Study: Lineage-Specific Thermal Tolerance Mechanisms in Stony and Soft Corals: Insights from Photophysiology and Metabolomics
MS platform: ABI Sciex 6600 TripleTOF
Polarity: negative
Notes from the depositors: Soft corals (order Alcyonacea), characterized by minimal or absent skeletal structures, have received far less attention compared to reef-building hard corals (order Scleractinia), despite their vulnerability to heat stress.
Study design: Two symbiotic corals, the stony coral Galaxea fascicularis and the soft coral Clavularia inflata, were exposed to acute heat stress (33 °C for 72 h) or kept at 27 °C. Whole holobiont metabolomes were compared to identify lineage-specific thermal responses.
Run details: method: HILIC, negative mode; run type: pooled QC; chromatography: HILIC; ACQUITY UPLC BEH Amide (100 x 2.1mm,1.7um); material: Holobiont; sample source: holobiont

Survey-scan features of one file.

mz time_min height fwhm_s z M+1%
312.097 0.39 1.2e4 3 - -
402.126 0.39 1.1e4 3 - -
281.111 0.39 1.0e4 3 - -
619.295 0.39 9.9e3 3 - -
490.144 0.39 8.9e3 4 - -
166.014 0.39 8.9e3 4 - -
615.193 0.39 8.4e3 3 - -
353.095 0.39 8.3e3 3 - -
533.171 0.39 8.2e3 5 - -
316.090 0.39 8.1e3 4 - -
456.139 0.39 7.9e3 4 - -
205.024 0.39 7.2e3 3 - -
470.147 0.39 6.7e3 3 - -
399.083 0.39 6.2e3 6 - -
707.507 0.40 2.6e4 3 1 34
262.108 0.40 1.0e4 3 - -
462.148 0.40 9.5e3 4 - -
492.157 0.40 7.9e3 5 - -
246.111 0.40 6.5e3 3 - -
639.289 0.40 5.3e3 3 - -
224.056 0.40 4.7e3 4 - -
298.001 0.41 3.5e4 4 - -
337.202 0.41 2.8e4 4 - -
112.004 0.41 2.8e4 4 - -
677.460 0.41 1.8e4 3 1 42
218.116 0.41 1.5e4 4 - -
263.131 0.41 1.1e4 4 - -
705.493 0.41 1.0e4 3 - -
631.426 0.41 7.0e3 3 - -
139.596 0.41 6.6e3 3 - -
375.083 0.41 5.7e3 3 - -
328.127 0.42 3.3e4 4 1 18
723.500 0.42 2.2e4 3 1 32
665.419 0.42 2.2e4 3 - -
325.127 0.42 2.1e4 3 - -
641.419 0.42 2.1e4 4 1 37
544.154 0.42 1.6e4 7 - -
395.120 0.42 1.6e4 6 - -
365.161 0.42 1.3e4 4 - -
491.314 0.42 1.2e4 3 - -
